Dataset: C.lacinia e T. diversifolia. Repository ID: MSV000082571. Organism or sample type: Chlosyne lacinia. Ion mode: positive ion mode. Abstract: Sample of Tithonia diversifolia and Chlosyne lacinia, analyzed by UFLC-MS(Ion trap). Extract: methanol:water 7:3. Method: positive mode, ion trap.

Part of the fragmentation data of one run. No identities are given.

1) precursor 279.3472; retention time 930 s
219.1373 100
149.0938 74
205.1456 40
201.0478 11
261.2651 8

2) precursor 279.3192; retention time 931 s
219.1313 100
149.1195 92
205.0722 53
201.1639 14
167.1380 6
161.1483 5
243.1171 5

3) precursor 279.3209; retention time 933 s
219.1594 100
149.1190 61
205.0931 28
201.0986 8
195.2108 4
205.2167 4

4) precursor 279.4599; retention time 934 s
219.1224 100
149.0875 67
205.1492 36
201.1017 33
223.1779 5

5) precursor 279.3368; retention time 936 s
219.1327 100
149.1364 93
205.1799 43
201.1449 18
223.2543 6
167.2010 4
191.1304 4
209.2421 4

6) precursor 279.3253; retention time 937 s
149.1536 100
219.1016 99
205.1350 53
201.1174 15
167.1481 4

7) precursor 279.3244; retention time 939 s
219.1351 100
149.1086 60
205.0781 23
201.1087 7
223.1200 6
205.2483 4

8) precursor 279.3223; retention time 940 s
219.1256 100
149.1218 65
205.0681 36
261.3013 7
201.1640 5
238.1168 4

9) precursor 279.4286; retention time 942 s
219.1226 100
149.1264 69
205.1425 54
201.1229 15
243.2107 6

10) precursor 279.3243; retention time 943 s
219.1264 100
149.1164 82
205.1496 25
201.1297 24

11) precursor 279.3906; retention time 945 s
219.1507 100
149.0925 93
205.1124 56
201.1215 20
223.2422 9
135.1795 4
220.2276 4

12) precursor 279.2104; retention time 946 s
219.1373 100
149.0944 73
205.1617 24
201.1180 15
173.1231 5

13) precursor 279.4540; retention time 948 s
219.1295 100
149.1238 69
205.1612 24
201.0875 18

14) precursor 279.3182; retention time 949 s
219.1413 100
149.1180 38
205.0894 22
201.1126 18
237.1171 4

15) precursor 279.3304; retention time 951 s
149.1008 100
219.0893 92
201.1452 19
205.1019 18
187.2421 8
223.1281 8
167.1012 5
237.0857 4

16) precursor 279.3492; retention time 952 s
219.1312 100
205.0808 43
149.0842 35
201.1114 10
204.0860 4

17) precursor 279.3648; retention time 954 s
219.1242 100
149.1221 46
205.1730 29
201.1732 15

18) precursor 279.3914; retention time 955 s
219.1411 100
149.1274 44
205.1006 16
201.1107 14
169.1794 5

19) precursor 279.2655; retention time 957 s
219.1176 100
149.1005 76
205.1026 26
201.1810 14
235.2218 5

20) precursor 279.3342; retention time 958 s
219.1034 100
149.1210 90
205.1564 32
201.1494 18
223.0860 4
191.1389 4

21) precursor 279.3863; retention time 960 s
219.1415 100
149.1020 83
205.1294 36
223.1679 10
201.0263 5

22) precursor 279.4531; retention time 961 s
219.1311 100
149.0980 68
205.0855 45
201.1038 25
223.1689 7

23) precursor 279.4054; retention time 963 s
219.1282 100
149.1189 96
205.1069 51
201.0803 12

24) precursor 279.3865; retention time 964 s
219.1409 100
149.1294 56
205.0863 15
201.1190 5

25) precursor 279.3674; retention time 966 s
219.1351 100
149.1169 88
205.1181 53
201.1247 27
223.1304 11
191.2198 8
261.1794 7
159.1169 7
247.2108 5
188.1481 5

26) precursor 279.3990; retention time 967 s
219.1260 100
149.1471 59
205.1550 22
201.1375 16

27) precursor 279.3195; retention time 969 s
219.1222 100
149.0877 72
205.1079 26
201.1475 25

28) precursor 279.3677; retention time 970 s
219.1106 100
149.1415 66
205.1612 29
201.1705 9
191.2306 5
261.2108 4

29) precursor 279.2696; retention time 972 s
219.1216 100
149.1219 50
205.0782 23
201.1132 11
223.1795 5

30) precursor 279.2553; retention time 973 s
219.1477 100
149.1194 68
205.0777 37
201.1203 7
223.0232 5

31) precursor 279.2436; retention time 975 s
219.1072 100
149.1251 88
205.1181 62
201.1703 18
261.1680 5

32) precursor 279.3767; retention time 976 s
219.1097 100
149.1237 64
205.1862 40
201.1179 18
223.0121 8
261.2109 7

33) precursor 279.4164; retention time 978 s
219.1167 100
149.1158 51
205.1368 30
201.0486 12

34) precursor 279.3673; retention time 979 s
219.0874 100
149.1370 52
205.1430 38
201.1723 9
261.1626 5

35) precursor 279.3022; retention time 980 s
219.1353 100
149.0981 96
205.1505 25
204.8703 11
201.0757 8
150.0858 6

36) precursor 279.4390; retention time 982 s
219.1039 100
149.1159 49
205.1492 46
201.0416 8
220.0856 6

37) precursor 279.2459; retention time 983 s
219.1244 100
149.1264 87
205.2207 41
201.1241 21
215.1485 6
243.2419 4
191.0064 4

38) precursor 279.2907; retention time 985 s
219.1014 100
149.1378 82
205.1220 10
201.1448 10
204.8804 8

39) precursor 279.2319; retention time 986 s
219.1334 100
149.1135 73
205.0921 28
201.1359 25
256.0858 9
222.1483 6
233.2106 5
232.2731 5

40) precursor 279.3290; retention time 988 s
219.1436 100
149.1318 63
205.1157 31
201.1122 19
259.9607 6
261.2258 5

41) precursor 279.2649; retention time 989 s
219.1469 100
149.1256 70
205.1636 27
261.1852 8
201.1900 5

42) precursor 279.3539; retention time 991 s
219.1156 100
149.1466 64
205.1558 49
201.0754 19
261.0675 6
167.1169 5

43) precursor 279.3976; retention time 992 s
219.1224 100
149.1202 92
205.0933 24
201.1168 22
261.3126 14
242.1029 6

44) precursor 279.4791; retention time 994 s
219.1432 100
149.1098 72
205.1465 27
201.1688 16
270.1169 6

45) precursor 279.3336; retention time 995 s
219.1269 100
149.1211 68
201.1667 18
205.1233 11
204.8336 7
237.9593 7

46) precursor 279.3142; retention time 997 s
219.0965 100
149.1588 46
205.1697 13
201.0707 12

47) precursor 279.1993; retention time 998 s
219.1332 100
149.1208 98
205.1360 27
201.0490 10
209.2109 5
223.2108 4

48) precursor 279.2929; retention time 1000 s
219.1389 100
149.1129 98
205.1343 31
201.1476 14

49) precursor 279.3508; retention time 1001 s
219.1143 100
149.1086 67
205.1019 27
201.1546 21
237.2731 4

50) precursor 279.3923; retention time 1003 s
219.1117 100
149.1172 81
205.1029 28
201.1208 10
261.3075 6
237.9298 4

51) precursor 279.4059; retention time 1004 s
219.1344 100
149.0836 52
205.1463 32
201.0602 13
261.2421 4
